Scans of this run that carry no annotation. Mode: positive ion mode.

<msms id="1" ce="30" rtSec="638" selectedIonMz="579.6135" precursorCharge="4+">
<mz_array>168.1066 175.0966 177.1121 178.1156 199.1252 199.6269 207.6387 221.1385 221.6402 229.6518 243.1514 243.6528 251.6646 256.1646 265.1645 270.8401 271.1745 273.6775 274.1793 283.1748 285.5154 295.6910 300.1908 305.8667 309.1907 314.8659 317.7041 327.2009 353.2173 397.2446 575.6086 679.4174 723.4399 740.4683 767.4690 828.5154</mz_array>
<intensity_array>93 89 999 66 355 72 124 597 95 247 258 65 206 85 191 113 53 152 55 106 120 113 87 59 99 56 66 72 90 55 59 58 68 57 52 63</intensity_array>
</msms>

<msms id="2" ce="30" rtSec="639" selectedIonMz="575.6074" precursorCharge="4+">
<mz_array>164.1044 168.1068 175.0965 177.1121 178.1156 190.1197 193.0496 199.1252 199.6266 207.6386 219.1226 221.1385 221.6398 229.6518 237.0758 243.1515 243.6523 251.6647 256.1639 265.1646 270.8399 273.6779 283.1750 285.5152 295.6906 300.1909 309.1911 327.2011 353.2171 371.2273 397.2435 570.6852 723.4415 767.4663 828.5153 916.5672</mz_array>
<intensity_array>67 99 97 999 54 63 91 439 94 125 53 675 117 181 282 308 94 179 53 198 116 115 112 89 74 74 84 76 92 55 52 56 54 52 49 73</intensity_array>
</msms>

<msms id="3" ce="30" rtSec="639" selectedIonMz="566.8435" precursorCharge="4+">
<mz_array>161.1176 164.1043 166.6068 168.1068 168.6086 175.0965 175.6120 177.1121 177.6137 178.1155 186.1176 190.1198 197.6255 199.1252 199.6269 219.1227 221.1385 221.6402 222.1407 237.0756 239.1488 243.1517 243.6528 250.4887 265.1647 279.8404 283.1749 309.1908 327.2017 353.2175 371.2278 397.2418 415.2545 459.2797 503.3055 591.3590</mz_array>
<intensity_array>26 101 32 165 25 98 31 999 69 62 29 90 38 436 70 42 518 90 24 24 30 158 40 37 116 28 117 51 81 32 74 28 63 42 35 32</intensity_array>
</msms>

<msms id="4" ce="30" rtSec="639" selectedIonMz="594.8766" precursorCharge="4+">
<mz_array>168.1070 175.0963 177.1121 199.1253 207.6385 221.1385 229.6520 243.1517 243.6541 251.6643 265.1646 270.8403 273.6776 283.1749 285.5159 285.8506 295.6913 300.1903 300.5261 305.8664 309.1907 314.8666 317.7048 320.5420 335.2174 353.2178 586.3663 586.6148 586.8655 587.1160 590.6206 590.8713 591.1228 591.3688 714.1153 723.4431</mz_array>
<intensity_array>93 99 999 345 134 635 222 310 81 234 191 118 212 136 173 97 158 111 87 103 84 83 104 91 85 93 190 302 137 99 278 472 274 171 108 103</intensity_array>
</msms>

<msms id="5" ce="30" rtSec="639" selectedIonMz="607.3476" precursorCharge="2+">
<mz_array>87.0441 88.0232 89.0597 102.0675 110.0362 117.0910 131.0702 133.0858 149.0234 177.1120 193.0495 194.0529 199.1252 207.6389 221.1390 229.6517 237.0757 238.0791 243.1522 251.6647 273.6787 281.1021 325.1283 369.1544 589.8277 590.3271 598.8356 599.3383 607.3502 960.5922 961.5950 1004.6252</mz_array>
<intensity_array>115 41 540 26 176 22 24 371 262 134 999 81 28 24 45 38 881 86 29 34 20 56 64 41 34 24 109 56 111 80 33 46</intensity_array>
</msms>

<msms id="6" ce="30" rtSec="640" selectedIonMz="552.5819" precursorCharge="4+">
<mz_array>153.0836 155.0992 164.1045 168.1069 175.0972 177.1122 178.1155 190.1204 191.0919 193.0495 199.1254 206.1150 207.6384 219.1232 221.1386 221.6406 228.1286 229.6516 235.1172 237.0759 238.0791 243.1515 243.6534 250.1402 251.6644 265.1638 273.6776 281.1022 283.1762 309.1902 327.2025 353.2178 371.2279 459.2818 591.3610 872.5469</mz_array>
<intensity_array>45 246 72 150 148 999 50 92 61 292 426 52 107 49 564 135 62 108 92 538 44 181 42 45 67 172 70 60 101 59 48 49 45 44 51 49</intensity_array>
</msms>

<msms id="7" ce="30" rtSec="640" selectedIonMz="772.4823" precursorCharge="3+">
<mz_array>168.1071 175.0970 177.1120 199.1258 207.6391 221.1387 221.6409 229.6525 230.1539 243.1509 251.6649 252.1673 273.6781 283.1756 295.6909 300.1900 317.7046 320.5435 397.2446 423.6023 761.8022 766.8105 767.1416 767.4761 767.8138 772.4853 929.5749 952.1045 973.6041 974.1196 996.1235 1017.6367 1018.6256 1061.6506 1062.1495 1224.7625</mz_array>
<intensity_array>80 155 985 257 80 423 88 256 95 178 356 76 179 107 144 87 82 90 78 83 87 573 619 515 164 999 82 83 100 134 134 95 110 86 82 104</intensity_array>
</msms>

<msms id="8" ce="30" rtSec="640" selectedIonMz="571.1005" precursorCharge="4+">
<mz_array>164.1044 168.1069 175.0964 177.1122 177.6137 178.1154 190.1192 193.0496 194.0527 199.1253 199.6276 207.6397 219.1229 221.1386 221.6401 229.6523 237.0760 238.0791 239.1489 243.1516 243.6522 251.6644 265.1646 270.8399 273.6788 281.1031 283.1755 285.5153 309.1910 327.2019 353.2182 397.2419 553.2957 562.2983 886.5237 887.5230</mz_array>
<intensity_array>65 145 122 994 43 58 60 408 74 386 59 54 44 590 109 107 999 215 45 273 57 79 208 59 64 81 97 43 62 63 44 54 50 57 97 76</intensity_array>
</msms>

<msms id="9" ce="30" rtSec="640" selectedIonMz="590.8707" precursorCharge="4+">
<mz_array>168.1069 175.0966 177.1122 193.0496 199.1253 199.6273 207.6390 221.1386 221.6396 229.6520 237.0759 238.0794 243.1516 243.6519 251.6647 256.1649 265.1646 270.8401 273.6783 283.1750 285.5155 285.8493 295.6916 300.1909 300.5253 309.1907 314.8676 317.7052 327.2014 343.1655 353.2174 397.2441 585.3601 585.6925 723.4453 767.4673</mz_array>
<intensity_array>84 86 999 443 360 71 116 583 117 223 806 118 253 87 183 77 196 106 133 101 115 63 108 91 64 84 61 66 70 124 78 72 157 73 95 79</intensity_array>
</msms>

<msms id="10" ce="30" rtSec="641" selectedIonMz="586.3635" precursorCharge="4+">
<mz_array>164.1045 168.1067 175.0965 177.1121 178.1156 190.1200 193.0495 199.1252 199.6269 207.6387 219.1233 221.1385 221.6400 229.6518 237.0758 238.0798 239.1492 243.1515 243.6530 251.6646 252.1661 256.1643 265.1647 270.8402 273.6777 281.1021 283.1748 285.5155 287.1775 295.6909 300.1909 309.1909 327.2007 353.2172 371.2277 397.2425</mz_array>
<intensity_array>58 126 94 999 71 83 71 443 80 120 49 651 104 194 160 50 59 334 76 165 49 84 177 87 127 72 121 124 56 63 65 98 69 71 54 67</intensity_array>
</msms>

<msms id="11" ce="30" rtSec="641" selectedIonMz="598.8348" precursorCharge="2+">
<mz_array>87.0441 88.0232 89.0597 102.0675 103.0389 110.0362 124.0806 131.0702 133.0858 149.0233 177.1120 193.0494 194.0526 199.1253 221.1384 229.6518 237.0757 238.0791 243.1514 281.1020 325.1281 369.1542 943.5697 960.5948</mz_array>
<intensity_array>127 40 492 35 21 178 21 26 338 134 129 370 25 34 67 23 999 91 29 65 35 31 28 61</intensity_array>
</msms>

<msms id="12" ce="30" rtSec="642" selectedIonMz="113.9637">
<mz_array>52.0527 54.1699 57.1216 67.7947 67.7987 92.6828 97.4255 99.8853</mz_array>
<intensity_array>132 133 139 420 999 139 767 155</intensity_array>
</msms>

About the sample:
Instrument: Thermo Scientific Q Exactive Plus
